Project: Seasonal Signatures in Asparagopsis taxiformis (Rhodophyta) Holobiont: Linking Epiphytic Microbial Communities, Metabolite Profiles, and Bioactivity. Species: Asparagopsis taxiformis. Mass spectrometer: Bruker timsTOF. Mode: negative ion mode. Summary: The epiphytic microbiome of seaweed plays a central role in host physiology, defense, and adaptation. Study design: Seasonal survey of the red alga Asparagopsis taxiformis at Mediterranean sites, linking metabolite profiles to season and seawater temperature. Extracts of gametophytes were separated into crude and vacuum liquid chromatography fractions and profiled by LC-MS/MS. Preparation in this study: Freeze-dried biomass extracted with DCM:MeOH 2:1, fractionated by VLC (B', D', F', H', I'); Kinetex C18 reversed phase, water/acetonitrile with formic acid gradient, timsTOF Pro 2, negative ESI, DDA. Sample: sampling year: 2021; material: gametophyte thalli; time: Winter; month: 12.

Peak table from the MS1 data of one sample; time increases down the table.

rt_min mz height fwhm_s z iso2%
10.32 686.3082 1.2e5 15 - -
10.32 375.2937 1.1e5 79 1 -
10.32 700.3239 7.9e4 17 1 -
10.32 695.4942 7.3e3 8 - -
10.32 407.3529 5.2e3 8 - -
10.32 483.4167 4.8e3 9 - -
10.36 651.4684 8.4e3 6 - -
10.36 541.4106 5.3e3 9 - -
10.39 522.3926 1.2e4 110 - -
10.42 297.2802 1.2e5 9 1 -
10.42 621.4372 3.0e4 8 1 11
10.42 607.4222 2.0e4 8 1 13
10.42 391.3109 1.7e4 75 - -
10.42 443.3534 1.6e4 8 - -
10.42 597.3925 1.2e4 8 1 -
10.42 655.4217 1.2e4 11 1 13
10.42 397.3324 4.8e3 40 - -
10.45 519.3908 3.7e5 111 1 -
10.45 815.4943 3.1e4 9 1 16
10.45 805.4656 2.2e4 8 1 43
10.45 821.5439 9.7e3 8 - -
10.45 627.5752 4.9e3 8 1 -
10.48 829.5101 5.4e4 9 1 17
10.48 769.4872 6.7e3 11 1 -
10.51 668.3186 1.7e4 9 1 -
10.51 682.3337 1.0e4 17 1 -
10.54 329.2884 1.2e5 41 1 -
10.54 521.3918 4.7e4 110 - -
10.54 633.4369 7.4e3 9 - -
10.54 619.4214 5.9e3 9 - -
10.54 323.2959 5.1e3 26 - -
10.58 779.4957 1.2e4 15 1 17
10.58 755.4507 5.6e3 15 1 38
10.58 851.5521 5.4e3 24 1 -
10.58 645.4773 5.1e3 8 - -
10.64 326.2704 2.4e4 9 1 -
10.64 690.2836 8.1e3 74 1 -
10.64 282.2806 6.2e3 13 - -
10.64 736.2893 6.0e3 13 1 -
10.64 344.2806 5.8e3 15 - -
10.64 734.3092 5.2e3 26 - -
10.67 112.9857 2.3e4 90 - -
10.67 855.5263 1.4e4 7 1 20
10.67 841.5104 9.2e3 7 1 27
10.70 729.6262 8.2e3 57 1 25
10.70 597.4525 5.6e3 13 1 -
10.70 695.4291 5.4e3 9 - -
10.70 732.2940 5.1e3 9 - -
10.73 701.5941 5.8e5 57 1 19
10.73 509.3621 2.5e5 46 1 44
10.73 587.3397 4.0e4 45 1 50
10.73 653.4590 3.1e4 39 1 49
10.73 611.3301 1.0e4 46 1 25
10.73 417.3407 8.8e3 76 - -
10.73 678.4514 7.5e3 39 1 24
10.73 485.2714 5.6e3 68 1 53
10.73 659.4914 4.6e3 13 - -
10.76 677.5499 4.1e5 37 1 48
10.76 641.5733 1.4e5 50 1 19
10.76 533.3523 7.1e4 50 1 19
10.76 239.0779 4.6e4 82 1 -
10.76 654.3028 4.4e4 9 1 -
10.76 593.3741 3.5e4 55 1 22
10.76 551.3630 2.5e4 52 1 22
10.76 365.1644 2.0e4 78 1 21
10.76 577.4473 2.0e4 9 1 -
10.76 162.9828 1.2e4 7 - -
10.76 527.4472 1.2e4 32 1 -
10.76 705.5885 1.2e4 42 1 27
10.76 713.4375 1.1e4 8 1 -
10.76 569.3291 8.3e3 24 1 53
10.76 821.6461 8.0e3 39 1 61
10.76 325.3113 6.4e3 9 - -
10.76 719.5517 6.3e3 21 1 34
10.76 719.4872 6.3e3 19 1 -
10.76 721.4981 6.3e3 34 1 87
10.76 597.3689 5.7e3 48 1 -
10.76 397.3325 5.1e3 11 - -
10.76 537.3948 5.1e3 52 1 43
10.79 718.3149 2.2e6 15 1 5
10.79 704.2993 1.0e6 15 1 5
10.79 312.2912 5.0e5 15 1 3
10.79 694.2705 3.8e5 13 1 35
10.79 423.0277 9.9e4 15 1 -
10.79 598.2753 2.9e4 15 1 -
10.79 409.0120 2.1e4 19 1 -
10.79 658.2920 1.5e4 17 1 -
10.79 578.2691 1.0e4 15 1 -
10.79 638.2876 9.3e3 15 1 -
10.79 718.6112 8.1e3 21 1 46
10.79 1175.7750 5.7e3 13 1 -
10.79 907.4657 5.1e3 8 - -
10.79 682.6348 4.9e3 37 1 -
10.83 336.3275 6.1e4 8 1 -
10.83 575.4316 1.9e4 9 1 -
10.83 396.3486 1.6e4 8 - -
10.83 755.5669 6.5e3 22 1 -
10.86 635.4530 3.7e5 8 1 10
10.86 621.4374 2.7e5 8 1 11
10.86 611.4087 1.3e5 8 1 36
10.86 801.5734 4.4e4 22 1 14
10.86 791.5438 2.7e4 24 1 44
10.86 307.1958 7.3e3 84 - -
10.89 533.4065 2.7e5 62 1 14
10.89 815.5889 5.9e4 22 1 14
10.89 484.3058 2.8e4 9 1 -
10.89 675.4865 6.7e3 9 - -
10.89 549.3835 6.6e3 79 1 -
10.89 221.0673 5.8e3 65 - -
10.92 473.3853 3.7e5 70 1 11
10.92 881.5417 1.4e5 9 1 17
10.92 867.5262 9.6e4 9 1 16
10.92 857.4977 5.6e4 9 1 47
10.92 831.5260 1.4e4 13 1 -
10.92 821.5220 1.1e4 8 1 -
10.92 817.5103 9.0e3 15 1 -
10.92 462.3594 7.3e3 8 - -
10.92 807.4806 5.4e3 15 - -
10.92 419.1516 5.0e3 98 - -
10.95 306.1997 1.9e4 82 - -
10.95 668.3184 1.2e4 11 1 -
10.95 547.4224 1.0e4 105 1 -
10.95 682.3338 8.2e3 13 1 -
10.95 581.3582 5.8e3 95 - -
10.95 939.4566 4.7e3 8 1 -
10.98 617.4825 1.1e5 83 - -
10.98 449.2946 7.3e4 109 - -
10.98 662.3279 1.7e4 11 1 -
10.98 648.3120 1.5e4 11 1 -
10.98 663.4880 7.8e3 98 1 -
10.98 467.3740 7.5e3 9 - -
11.02 915.5991 1.7e5 7 1 20
11.02 951.5757 4.1e4 7 1 47
11.02 961.6040 3.4e4 7 1 23
11.02 913.5819 6.7e3 7 - -
11.02 495.3698 4.8e3 9 - -
11.05 311.2961 3.9e5 9 - -
11.05 785.6696 3.0e4 72 1 29
11.05 619.4835 2.4e4 84 1 -
11.05 580.3598 1.3e4 89 - -
11.08 126.9051 1.9e5 261 - -
11.08 529.4630 9.7e4 27 1 8
11.08 305.1978 7.8e4 81 - -
11.08 114.9341 3.1e4 33 - -
11.08 100.9337 2.9e4 63 - -
11.08 450.2964 2.6e4 109 - -
11.08 715.6095 1.2e4 82 1 29
11.08 241.0744 8.5e3 61 - -
11.08 831.6749 8.1e3 89 1 -
11.08 158.9393 5.4e3 34 - -
11.10 116.9286 6.2e5 38 - -
11.10 687.5785 5.9e5 85 1 20
11.10 337.3117 7.7e4 8 1 -
11.10 117.9287 7.1e4 38 - -
11.10 781.5103 1.2e4 8 1 23
11.10 161.1005 1.1e4 49 1 -
11.10 331.2853 9.0e3 77 1 -
11.10 767.4948 7.6e3 8 1 -
11.10 380.7144 6.1e3 46 - -
11.10 115.9207 5.2e3 50 - -
11.10 757.4669 4.9e3 8 1 -
11.13 579.3577 3.0e4 86 - -
11.13 609.4525 6.3e3 8 - -
11.13 851.5526 6.0e3 20 1 -
11.15 618.4846 5.8e4 84 - -
11.15 434.3090 2.5e4 7 1 -
11.15 623.4530 2.2e4 9 1 12
11.15 130.9443 1.7e4 43 - -
11.15 353.3431 4.8e3 10 - -
11.18 556.4584 8.8e3 12 1 -
11.18 493.3540 6.7e3 7 - -
11.18 364.3222 6.0e3 6 - -
11.18 602.4639 5.6e3 14 1 -
11.20 592.4350 1.1e4 15 1 40
11.20 616.4797 6.2e3 14 - -
11.25 282.2808 5.9e4 10 1 -
11.25 672.2736 1.3e4 9 1 -
11.25 326.2705 4.9e3 11 1 -
11.28 686.3090 3.1e5 9 1 6
11.28 700.3245 1.8e5 9 1 6
11.28 676.2798 2.8e4 9 1 33
11.28 516.2884 1.5e4 9 1 -
11.28 640.3027 1.1e4 9 1 -
11.28 460.3434 7.4e3 7 1 -
11.28 476.2759 6.8e3 9 1 -
11.28 563.4321 6.2e3 9 1 -
11.28 496.2823 5.4e3 11 1 -
11.46 983.5947 7.6e3 8 1 -
11.46 973.5658 5.8e3 12 1 56
11.48 997.6096 1.3e4 10 1 21
11.52 196.9024 6.8e3 93 - -
11.55 236.9163 1.9e4 28 - -
11.55 238.9123 1.6e4 28 - -
11.64 318.8854 1.0e4 17 - -
11.64 240.9083 5.4e3 22 - -
11.66 320.8812 7.4e3 13 - -
11.69 122.9696 5.1e4 12 - -
11.69 118.9245 4.4e4 14 - -
11.69 200.8931 3.3e4 15 - -
11.69 201.8930 5.7e3 15 - -
11.69 119.9244 5.4e3 11 - -
11.71 276.8750 4.5e4 21 - -
11.71 100.9678 5.6e3 17 - -
11.73 278.8715 1.3e4 18 - -
11.73 178.9451 1.1e4 18 - -
11.73 277.8748 9.5e3 21 - -
11.73 180.9408 8.9e3 16 - -
11.73 690.2834 7.0e3 25 1 -
11.73 216.8542 6.6e3 17 - -
11.73 132.9003 5.8e3 17 - -
11.75 416.8148 5.2e3 20 1 80
11.75 137.8920 4.7e3 17 - -
11.77 134.8947 1.1e5 18 - -
11.77 198.8975 8.9e3 42 - -
11.77 158.9391 5.8e3 24 - -
11.79 136.8918 3.7e4 18 - -
11.79 135.8948 1.3e4 18 - -
11.81 226.8305 6.8e3 46 - -
11.88 352.8604 6.2e3 18 - -
11.88 274.8799 4.8e3 22 - -
12.05 240.8709 5.2e3 19 - -
12.11 176.8955 5.8e3 78 - -
12.11 178.9031 5.1e3 52 - -
12.18 456.8039 4.5e3 31 - -
12.20 506.8326 7.3e3 28 - -
12.24 194.9061 5.0e4 98 - -
12.24 440.8608 1.2e4 28 - -
12.25 188.9395 2.3e4 50 - -
12.25 400.8684 2.2e4 30 1 -
12.25 334.8967 2.2e4 36 - -
12.25 228.9320 1.7e4 43 - -
12.25 206.9502 1.3e4 46 - -
12.25 312.9145 9.4e3 41 - -
12.25 244.8751 7.9e3 49 - -
12.25 100.9858 5.6e3 48 - -
12.25 612.7972 5.2e3 23 - -
12.25 284.8677 4.8e3 45 - -
12.29 195.9061 8.4e3 80 - -
12.30 294.9041 1.5e4 34 - -
12.36 144.9755 5.7e3 43 - -
12.36 138.9105 5.4e3 53 - -
12.53 272.8837 6.5e3 88 - -
13.71 221.0673 6.7e3 10 - -
13.73 239.0779 3.9e4 10 1 8
13.73 261.0601 8.0e3 11 - -
13.73 339.0030 5.4e3 11 - -
13.76 293.1761 4.1e4 6 1 -
13.76 236.1058 1.5e4 6 - -
13.76 221.1546 8.8e3 6 - -
13.76 315.1582 5.0e3 5 - -
13.76 220.1469 4.7e3 6 - -
13.90 244.8753 8.1e3 43 - -
13.92 277.1844 5.1e3 6 - -
13.92 156.9212 4.6e3 45 - -
13.94 235.1219 8.5e3 6 - -
13.94 138.9106 7.9e3 47 - -
13.94 221.1550 6.6e3 5 - -
13.96 178.9033 6.3e3 41 - -
14.17 339.2004 6.7e3 8 - -
14.24 325.3116 5.1e3 30 1 -
14.30 199.1704 4.9e3 7 - -
14.35 365.1643 1.2e4 30 1 15
14.38 306.1995 7.1e3 35 - -
14.38 100.9336 4.6e3 31 - -
14.42 718.3145 6.3e3 38 1 -
14.44 305.1977 3.1e4 34 - -
14.44 407.2655 2.9e4 36 1 -
14.44 389.3092 1.7e4 35 1 9
14.44 701.5938 8.9e3 30 1 -
14.44 509.3619 8.6e3 28 - -
14.44 467.2867 6.6e3 35 - -
14.44 474.3878 5.0e3 30 - -
14.45 641.5729 5.8e3 31 - -
14.45 330.2911 4.9e3 32 - -
14.47 533.4063 6.8e3 34 - -
14.49 690.2836 1.1e4 34 1 -
14.50 329.2885 1.7e4 33 - -
14.50 473.3853 1.3e4 30 - -
14.50 677.5495 1.1e4 28 - -
14.50 445.2396 6.9e3 27 - -
14.50 679.5484 5.8e3 30 1 -
14.50 687.5782 4.6e3 23 1 -
14.56 678.5518 5.6e3 28 - -
14.57 134.8947 1.5e4 54 - -
14.57 443.2421 1.5e4 28 1 -
14.57 136.8919 5.8e3 57 - -
14.63 700.3242 7.5e3 30 1 -
14.64 205.1597 4.4e4 8 1 -
14.74 227.2019 2.5e4 8 1 -
